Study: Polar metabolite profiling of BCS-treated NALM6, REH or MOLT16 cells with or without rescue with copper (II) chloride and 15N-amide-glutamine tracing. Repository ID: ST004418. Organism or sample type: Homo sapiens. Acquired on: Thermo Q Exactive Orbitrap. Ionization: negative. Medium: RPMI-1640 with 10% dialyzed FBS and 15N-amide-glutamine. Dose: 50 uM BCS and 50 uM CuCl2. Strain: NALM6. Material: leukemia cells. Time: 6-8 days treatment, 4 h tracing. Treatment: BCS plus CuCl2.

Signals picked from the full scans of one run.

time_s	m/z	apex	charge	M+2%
227	257.956	4.6e5	-	-
227	138.943	3.8e5	-	-
227	293.953	3.0e5	-	-
228	183.001	1.3e6	-	-
228	165.998	6.5e5	-	-
228	109.985	5.6e5	-	-
228	307.004	5.5e5	-	-
228	259.871	2.6e5	-	-
230	257.952	3.9e5	-	-
230	94.996	1.1e6	-	-
230	129.032	6.5e5	-	-
230	182.996	5.0e5	-	-
230	257.943	4.0e5	-	-
231	257.876	2.4e6	-	-
231	321.985	2.1e6	-	-
231	394.763	1.8e6	-	-
231	618.955	1.6e6	-	-
231	153.990	8.9e5	-	-
231	155.964	6.2e5	-	-
231	229.975	6.0e5	-	-
231	205.975	5.9e5	-	-
231	258.025	5.9e5	-	-
231	152.940	4.9e5	-	-
231	95.014	4.3e5	-	-
232	395.016	3.6e5	-	-
233	114.970	1.7e6	-	-
233	258.004	1.2e6	-	-
233	173.008	1.1e6	-	-
233	258.012	1.0e6	-	-
233	138.993	9.3e5	-	-
233	176.985	5.5e5	-	-
233	257.948	5.4e5	-	-
233	197.007	5.0e5	-	-
233	310.978	4.4e5	-	-
234	291.957	2.1e6	-	-
234	306.967	1.8e6	-	-
234	293.968	1.6e6	-	-
234	394.923	1.4e6	-	-
234	261.959	1.4e6	-	-
234	339.961	1.3e6	-	-
234	278.984	1.2e6	-	-
234	108.005	1.1e6	-	-
234	258.029	8.4e5	-	-
234	307.128	8.2e5	-	-
234	230.996	5.4e5	-	-
234	396.179	5.2e5	-	-
234	291.950	5.0e5	-	-
234	306.846	4.8e5	-	-
236	153.990	1.6e6	-	-
236	259.972	1.4e6	-	-
236	218.991	6.7e5	-	-
236	150.991	4.2e5	-	-
237	136.006	2.7e6	-	-
239	138.992	1.5e6	-	-
239	257.937	8.6e5	-	-
239	258.877	3.9e5	-	-
240	138.970	2.1e6	-	-
240	261.974	1.8e6	-	-
240	128.966	1.7e6	-	-
240	258.020	9.0e5	-	-
240	246.970	7.7e5	-	-
241	183.001	1.6e6	-	-
241	230.947	1.6e6	-	-
241	153.008	1.2e6	-	-
241	257.952	1.1e6	-	-
241	259.871	9.3e5	-	-
241	364.992	7.0e5	-	-
241	242.005	6.9e5	-	-
243	257.956	2.4e6	-	-
243	94.996	2.3e6	-	-
243	261.991	1.4e6	-	-
243	302.967	8.2e5	-	-
243	258.016	7.6e5	-	-
243	260.089	5.9e5	-	-
244	123.016	1.6e6	-	-
244	139.031	1.3e6	-	-
244	99.009	1.0e6	-	-
244	177.003	7.8e5	-	-
246	87.996	1.6e6	-	-
246	176.985	1.5e6	-	-
246	150.003	1.3e6	-	-
246	175.983	1.3e6	-	-
246	141.986	8.4e5	-	-
246	339.962	8.3e5	-	-
246	260.094	7.9e5	-	-
246	383.951	7.2e5	-	-
247	258.008	1.7e6	-	-
247	147.016	1.0e6	-	-
249	306.967	2.9e6	-	-
249	321.985	2.7e6	-	-
249	307.004	2.5e6	-	-
249	243.991	9.9e5	-	-
249	310.978	9.0e5	-	-
249	76.748	6.9e5	-	-
250	364.992	1.4e6	-	-
250	263.972	7.5e5	-	-
252	139.025	1.7e6	-	-
252	126.987	1.1e6	-	-
252	258.032	9.1e5	-	-
253	257.944	1.1e6	-	-
253	257.960	2.9e6	-	-
253	229.999	1.5e6	-	-
253	302.015	1.5e6	-	-
253	260.091	9.0e5	-	-
253	396.180	6.8e5	-	-
255	261.975	2.8e6	-	-
255	200.014	1.9e6	-	-
255	153.990	1.8e6	-	-
256	259.967	1.8e6	-	-
256	395.179	2.8e6	-	-
256	307.004	2.5e6	-	-
256	257.935	2.2e6	-	-
256	123.016	1.8e6	-	-
257	258.970	1.4e6	-	-
257	258.187	4.6e5	-	-
257	395.008	2.4e6	-	-
257	230.996	2.3e6	-	-
257	277.990	1.5e6	-	-
257	307.133	1.3e6	-	-
257	302.967	9.8e5	-	-
257	275.013	7.0e5	-	-
259	261.991	1.5e6	-	-
259	258.028	9.9e5	-	-
259	244.007	7.6e5	-	-
259	231.998	7.0e5	-	-
260	257.952	1.4e6	-	-
260	217.983	1.2e6	-	-
260	302.015	7.5e5	-	-
262	155.978	2.8e6	-	-
262	138.993	2.7e6	-	-
262	141.987	2.4e6	-	-
262	178.988	1.9e6	-	-
262	173.008	1.8e6	-	-
262	176.985	1.7e6	-	-
262	243.991	1.4e6	-	-
262	198.987	1.3e6	-	-
262	229.895	1.1e6	-	-
262	307.125	1.0e6	-	-
262	257.948	9.8e5	-	-
262	422.998	8.6e5	-	-
263	200.014	2.1e6	-	-
263	241.975	1.7e6	-	-
263	259.867	1.2e6	-	-
263	257.944	1.1e6	-	-
263	286.972	1.1e6	-	-
264	364.992	1.0e6	-	-
264	262.978	9.5e5	-	-
265	227.011	1.2e6	-	-
266	205.975	3.0e6	-	-
266	382.966	2.2e6	-	-
266	139.031	2.1e6	-	-
266	215.988	1.3e6	-	-
266	309.993	1.1e6	-	-
268	207.983	3.0e6	-	-
268	257.952	2.1e6	-	-
268	153.990	2.0e6	-	-
268	257.939	1.7e6	-	-
268	126.988	1.5e6	-	-
268	261.991	1.2e6	-	-
269	429.936	1.5e6	-	-
269	258.025	2.6e6	-	-
269	155.978	2.4e6	-	-
269	183.001	2.3e6	-	-
269	206.991	2.0e6	-	-
270	394.908	9.7e5	-	-
271	184.024	2.4e6	-	-
271	394.923	2.3e6	-	-
271	138.970	2.1e6	-	-
271	258.875	1.5e6	-	-
271	302.014	1.1e6	-	-
272	82.996	2.7e6	-	-
272	178.989	1.8e6	-	-
272	258.028	1.6e6	-	-
272	198.015	1.4e6	-	-
273	822.911	3.0e6	-	-
273	395.167	2.6e6	-	-
273	230.996	1.7e6	-	-
273	306.844	1.7e6	-	-
273	205.983	1.5e6	-	-
273	258.016	1.4e6	-	-
273	202.015	9.8e5	-	-
275	255.252	4.0e5	-	-
275	258.012	2.2e6	-	-
275	379.979	2.1e6	-	-
275	139.025	1.8e6	-	-
276	364.992	1.5e6	-	-
276	218.991	1.7e6	-	-
276	259.964	1.3e6	-	-
276	310.978	1.2e6	-	-
276	302.015	1.0e6	-	-
278	260.096	1.5e6	-	-
278	303.007	1.1e6	-	-
278	416.948	9.7e5	-	-
278	244.008	8.1e5	-	-
279	176.019	1.7e6	-	-
279	351.012	1.5e6	-	-
279	217.975	1.4e6	-	-
279	201.998	1.3e6	-	-
280	259.967	1.4e6	-	-
281	205.975	2.9e6	-	-
281	395.015	1.9e6	-	-
282	228.009	2.3e6	-	-
282	139.031	2.2e6	-	-
282	307.130	1.9e6	-	-
284	198.015	2.7e6	-	-
284	178.988	2.4e6	-	-
284	215.988	2.4e6	-	-
284	184.024	2.2e6	-	-
284	140.992	2.0e6	-	-
284	182.996	1.7e6	-	-
284	236.969	1.2e6	-	-
285	307.004	2.8e6	-	-
285	261.222	1.1e6	-	-
285	176.985	2.4e6	-	-
285	168.047	1.9e6	-	-
285	263.972	1.7e6	-	-
285	260.092	1.6e6	-	-
285	217.983	1.4e6	-	-
287	258.020	1.8e6	-	-
287	242.005	1.4e6	-	-
288	259.866	1.5e6	-	-
288	229.895	1.2e6	-	-
288	246.006	1.1e6	-	-
289	255.236	1.3e6	-	-
291	259.873	1.5e6	-	-
291	207.983	2.6e6	-	-
291	257.948	2.3e6	-	-
291	198.987	1.8e6	-	-
291	151.995	1.4e6	-	-
291	230.976	1.2e6	-	-
292	260.094	1.7e6	-	-
292	170.992	2.2e6	-	-
292	309.993	1.5e6	-	-
292	277.990	1.5e6	-	-
292	307.126	1.2e6	-	-
294	306.842	1.8e6	-	-
294	199.991	1.7e6	-	-
294	338.958	1.6e6	-	-
294	379.979	1.1e6	-	-
297	257.935	2.7e6	-	-
297	395.046	1.2e6	-	-
298	82.996	2.2e6	-	-
298	310.978	1.8e6	-	-
298	275.013	1.4e6	-	-
299	259.998	1.2e6	-	-
300	335.017	2.4e6	-	-
300	152.985	2.1e6	-	-
300	94.981	2.1e6	-	-
300	286.972	2.0e6	-	-
300	227.012	1.4e6	-	-
300	205.983	1.2e6	-	-
301	139.031	2.6e6	-	-
301	260.090	1.5e6	-	-
304	306.971	2.2e6	-	-
304	302.015	1.0e6	-	-
304	258.012	2.5e6	-	-
304	78.906	1.8e6	-	-
304	243.991	1.7e6	-	-
304	263.972	1.7e6	-	-
304	138.970	1.6e6	-	-
305	259.999	1.3e6	-	-
305	261.222	1.1e6	-	-
305	395.757	9.9e5	-	-
307	394.924	1.8e6	-	-
307	247.978	1.7e6	-	-
308	364.992	2.0e6	-	-
308	274.001	1.9e6	-	-
308	258.029	1.4e6	-	-
308	138.944	2.7e6	-	-
308	229.975	2.3e6	-	-
308	258.875	1.8e6	-	-
308	197.007	1.7e6	-	-
308	236.969	1.1e6	-	-
310	257.939	2.6e6	-	-
310	259.964	2.2e6	-	-
310	183.001	1.8e6	-	-
310	246.970	1.6e6	-	-
310	258.016	1.5e6	-	-
311	207.983	3.1e6	-	-
311	154.997	2.8e6	-	-
311	307.128	1.9e6	-	-
311	259.966	1.7e6	-	-
311	140.052	1.6e6	-	-
313	395.015	2.7e6	-	-
313	82.996	2.6e6	-	-
313	141.987	2.3e6	-	-
313	257.935	1.9e6	-	-
313	230.996	1.9e6	-	-
313	244.008	1.7e6	-	-
314	258.025	2.7e6	-	-
314	152.986	2.3e6	-	-
314	259.873	1.6e6	-	-
314	335.017	1.3e6	-	-
315	306.843	1.9e6	-	-
315	395.760	1.1e6	-	-
316	167.006	2.5e6	-	-
316	88.107	1.9e6	-	-
317	261.990	2.2e6	-	-
317	189.980	2.8e6	-	-
317	215.988	2.6e6	-	-
319	183.001	2.4e6	-	-
320	147.031	2.3e6	-	-
320	205.983	1.8e6	-	-
321	259.096	1.7e6	-	-
321	153.990	2.8e6	-	-
321	108.005	2.5e6	-	-
321	170.993	2.5e6	-	-
321	257.935	1.7e6	-	-
321	200.984	1.7e6	-	-
321	230.996	1.2e6	-	-
323	168.047	2.9e6	-	-
323	229.975	2.8e6	-	-
323	139.031	2.3e6	-	-
323	151.995	2.1e6	-	-
323	154.995	1.7e6	-	-
323	258.020	1.7e6	-	-
323	259.998	1.5e6	-	-
323	302.015	1.1e6	-	-
323	76.748	9.5e5	-	-
324	260.091	1.3e6	-	-
324	257.940	2.5e6	-	-
324	275.013	2.1e6	-	-
324	130.089	1.6e6	-	-
326	306.971	2.3e6	-	-
326	394.916	2.2e6	-	-
326	183.001	1.9e6	-	-
327	428.933	1.1e6	-	-
327	241.975	2.9e6	-	-
327	176.985	2.5e6	-	-
327	198.015	2.1e6	-	-
327	246.970	2.1e6	-	-
329	286.972	1.9e6	-	-
329	201.997	1.9e6	-	-
329	243.991	1.4e6	-	-
330	261.222	1.1e6	-	-
330	274.001	2.1e6	-	-
331	307.129	1.8e6	-	-
331	242.005	1.1e6	-	-
332	262.983	2.9e6	-	-
332	236.969	1.3e6	-	-
333	173.008	2.9e6	-	-
333	215.988	2.7e6	-	-
333	155.978	1.9e6	-	-
334	309.993	1.6e6	-	-
336	198.987	2.2e6	-	-
337	257.952	2.9e6	-	-
337	261.991	2.8e6	-	-
337	229.017	2.8e6	-	-
337	263.972	1.8e6	-	-
339	394.766	1.8e6	-	-
339	153.990	2.7e6	-	-
339	258.016	2.6e6	-	-
339	141.987	2.4e6	-	-
339	310.978	2.3e6	-	-
339	157.012	2.0e6	-	-
340	88.107	2.4e6	-	-
340	138.944	2.3e6	-	-
340	129.021	2.0e6	-	-
340	200.984	1.9e6	-	-
340	197.007	1.7e6	-	-
340	82.996	1.7e6	-	-
342	306.841	1.8e6	-	-
342	258.873	1.7e6	-	-
342	395.757	1.6e6	-	-
342	305.979	1.5e6	-	-
343	207.983	3.0e6	-	-
343	212.019	2.8e6	-	-
343	259.966	1.8e6	-	-
343	147.016	1.5e6	-	-
345	140.992	2.6e6	-	-
345	259.964	2.4e6	-	-
345	198.987	1.7e6	-	-
345	246.970	1.6e6	-	-
346	258.024	1.4e6	-	-
346	230.080	9.1e5	-	-
348	135.032	2.7e6	-	-
348	199.992	2.2e6	-	-
349	257.955	2.5e6	-	-
349	395.941	2.2e6	-	-
349	88.988	1.9e6	-	-
349	155.978	1.8e6	-	-
349	243.991	1.5e6	-	-
349	382.966	9.4e5	-	-
349	302.015	7.6e5	-	-
350	310.977	1.1e6	-	-
351	416.947	2.4e6	-	-
351	776.959	2.1e6	-	-
351	307.129	2.1e6	-	-
351	138.970	1.9e6	-	-
351	201.997	1.8e6	-	-
351	244.008	1.8e6	-	-
351	258.016	1.7e6	-	-
351	255.234	1.4e6	-	-
351	292.966	1.0e6	-	-
352	182.011	1.9e6	-	-
352	138.944	1.4e6	-	-
352	306.846	9.9e5	-	-
352	227.012	7.4e5	-	-
352	259.867	6.7e5	-	-
353	394.915	1.0e6	-	-
